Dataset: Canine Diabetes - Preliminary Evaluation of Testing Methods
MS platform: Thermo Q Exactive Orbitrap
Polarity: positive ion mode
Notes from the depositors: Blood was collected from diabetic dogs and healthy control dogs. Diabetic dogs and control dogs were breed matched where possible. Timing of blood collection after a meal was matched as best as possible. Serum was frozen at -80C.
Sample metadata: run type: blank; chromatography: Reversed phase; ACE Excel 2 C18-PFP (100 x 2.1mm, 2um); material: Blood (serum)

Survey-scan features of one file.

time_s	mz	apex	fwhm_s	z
688	191.053	8.6e4	1	-
688	142.539	2.6e5	3	-
688	89.008	2.0e5	1	-
688	79.018	1.9e5	9	-
688	154.539	1.6e5	3	-
688	186.049	1.2e5	2	-
688	172.520	1.1e5	3	-
688	407.299	9.2e4	4	-
688	353.229	8.7e4	2	-
688	429.281	9.6e4	4	-
688	145.035	9.5e4	31	-
688	83.517	1.1e5	1	-
689	102.063	1.1e5	2	-
689	89.008	2.5e5	2	-
689	73.532	1.4e5	1	-
689	91.504	4.7e5	3	-
689	131.552	9.7e4	48	-
690	83.517	1.5e5	2	-
690	193.973	1.4e5	50	-
690	245.174	1.3e5	2	-
690	227.163	1.0e5	2	-
690	251.127	9.7e4	2	-
690	82.019	8.6e4	2	-
691	343.295	4.9e5	2	1
691	95.044	2.1e5	2	-
691	83.517	1.6e5	4	-
691	106.029	1.2e5	50	-
691	151.075	3.1e5	4	-
691	73.532	1.3e5	3	-
692	82.022	4.1e5	4	-
692	89.008	2.8e5	3	-
692	82.019	9.0e4	4	-
693	91.504	5.1e5	7	-
693	197.153	1.3e5	3	-
693	262.177	1.1e5	2	-
693	82.022	4.2e5	4	-
693	169.158	3.1e5	4	1
693	95.044	2.2e5	5	-
693	272.221	1.3e5	2	-
693	127.111	8.7e4	8	-
693	70.012	5.0e5	12	-
694	92.522	2.2e5	2	-
694	84.959	8.8e4	20	-
694	83.517	1.4e5	2	-
694	73.532	1.2e5	2	-
694	89.008	2.8e5	4	-
694	91.524	9.4e4	10	-
695	92.503	8.6e4	9	-
695	81.518	4.0e5	50	-
696	145.122	1.6e5	3	-
696	73.065	1.3e5	2	-
696	186.018	9.9e4	45	-
696	73.532	1.3e5	3	-
696	91.024	1.2e5	26	-
696	103.532	8.6e4	13	-
696	92.522	2.3e5	2	-
696	109.042	1.7e5	51	-
696	289.237	1.7e5	2	1
696	137.132	1.2e5	3	-
696	171.005	9.6e4	42	-
696	70.012	5.1e5	4	-
697	83.517	1.5e5	2	-
697	169.122	1.6e5	4	1
697	79.018	1.3e5	2	-
697	92.522	2.3e5	3	-
698	91.504	4.9e5	1	-
698	102.007	2.4e5	10	-
698	82.022	4.1e5	3	-
698	95.044	2.1e5	3	-
698	348.273	1.9e5	4	1
698	214.600	1.1e5	3	2
699	226.127	3.0e5	4	2
699	255.158	1.1e5	2	-
699	73.532	1.1e5	3	-
699	213.600	9.4e4	4	-
700	225.148	1.8e5	3	1
700	348.201	2.2e5	2	1
700	185.116	1.2e5	6	-
700	92.522	2.3e5	5	-
700	95.044	2.2e5	5	-
700	73.532	1.2e5	2	-
700	102.007	2.2e5	13	-
700	83.517	1.4e5	3	-
701	82.537	2.2e5	3	-
701	544.339	1.1e5	18	1
702	70.012	4.4e5	2	-
702	82.537	2.0e5	1	-
702	83.517	1.7e5	2	-
702	73.532	1.0e5	1	-
702	88.076	2.4e5	5	-
703	89.008	2.9e5	5	-
703	82.537	2.3e5	3	-
703	73.532	1.2e5	3	-
704	110.990	9.9e4	14	-
704	102.063	9.5e4	2	-
704	83.517	1.6e5	1	-
705	79.018	1.3e5	16	-
705	102.141	8.7e4	4	-
705	89.008	2.8e5	3	-
705	70.012	4.4e5	9	-
705	82.022	3.9e5	6	-
706	99.014	1.5e5	23	-
706	104.532	1.1e5	43	-
706	95.044	1.9e5	1	-
706	213.148	1.5e5	3	1
706	73.532	1.2e5	2	-
707	92.503	1.1e5	3	-
707	837.257	1.6e5	2	1
707	309.130	2.3e5	2	-
707	304.175	1.5e5	2	-
708	82.537	2.1e5	3	-
708	113.059	1.5e5	3	-
708	73.532	1.2e5	2	-
709	89.008	3.0e5	3	-
709	82.537	1.7e5	1	-
709	88.076	2.3e5	4	-
710	89.008	3.3e5	2	-
710	95.044	2.3e5	24	-
710	83.517	1.7e5	2	-
710	90.977	1.2e5	211	-
710	84.064	3.0e5	5	-
710	185.153	1.5e5	3	-
710	92.503	1.0e5	5	-
711	73.532	1.1e5	3	-
711	194.117	1.0e5	63	-
711	209.153	2.0e5	3	1
712	70.012	4.1e5	1	-
712	92.503	1.0e5	1	-
713	83.517	1.3e5	3	-
713	214.089	2.9e5	3	1
713	188.061	1.9e5	3	2
714	82.537	2.0e5	2	-
714	482.368	4.0e5	5	1
714	264.193	1.0e5	13	-
714	99.014	1.6e5	8	-
714	465.341	9.5e4	5	1
714	88.076	2.5e5	7	-
715	92.503	1.0e5	2	-
715	242.211	1.0e5	13	-
715	89.008	3.2e5	3	-
715	171.138	1.9e5	5	-
715	70.012	4.1e5	3	-
715	367.331	1.5e5	2	1
716	83.517	1.3e5	3	-
716	84.064	3.2e5	6	-
716	92.503	1.1e5	1	-
717	73.532	1.0e5	2	-
717	70.012	4.1e5	5	-
717	89.008	3.0e5	2	-
717	134.044	1.7e5	2	-
717	260.112	1.4e5	2	-
717	216.123	1.7e5	2	-
717	178.034	1.0e5	2	-
718	83.517	1.4e5	5	-
718	89.008	2.8e5	1	-
718	169.158	2.3e5	3	-
718	92.503	8.6e4	1	-
718	88.076	2.4e5	27	-
718	92.503	1.0e5	1	-
719	82.022	3.6e5	2	-
719	84.064	3.1e5	3	-
719	89.008	3.0e5	2	-
720	92.503	1.0e5	2	-
720	79.018	1.0e5	5	-
721	172.169	9.4e4	2	-
721	70.012	4.0e5	5	-
721	83.517	1.2e5	2	-
721	317.279	9.8e4	2	1
722	104.107	1.1e5	75	-
722	84.064	3.1e5	1	-
722	77.999	9.2e4	36	-
723	82.537	2.0e5	8	-
723	73.532	1.0e5	5	-
723	79.018	1.2e5	3	-
723	84.064	3.2e5	1	-
723	409.161	1.4e5	2	1
723	82.022	3.6e5	7	-
723	296.255	1.9e5	2	1
724	89.008	3.5e5	5	-
724	185.153	3.1e5	4	1
724	99.014	1.6e5	12	-
724	83.517	1.2e5	1	-
725	197.190	9.4e4	3	-
725	102.063	1.1e5	3	-
725	209.189	1.0e5	2	-
725	181.086	1.5e5	2	-
725	83.517	1.3e5	3	-
725	219.138	1.1e5	2	1
726	262.143	4.1e5	2	1
726	156.042	1.2e5	33	-
726	219.606	9.5e4	2	-
727	70.012	3.8e5	5	-
727	276.193	1.5e5	2	-
727	254.211	1.2e5	2	1
727	102.141	9.0e4	3	-
727	89.008	3.2e5	2	-
727	328.211	1.1e5	2	-
727	79.018	1.0e5	6	-
729	89.008	3.4e5	1	-
729	82.022	3.3e5	5	-
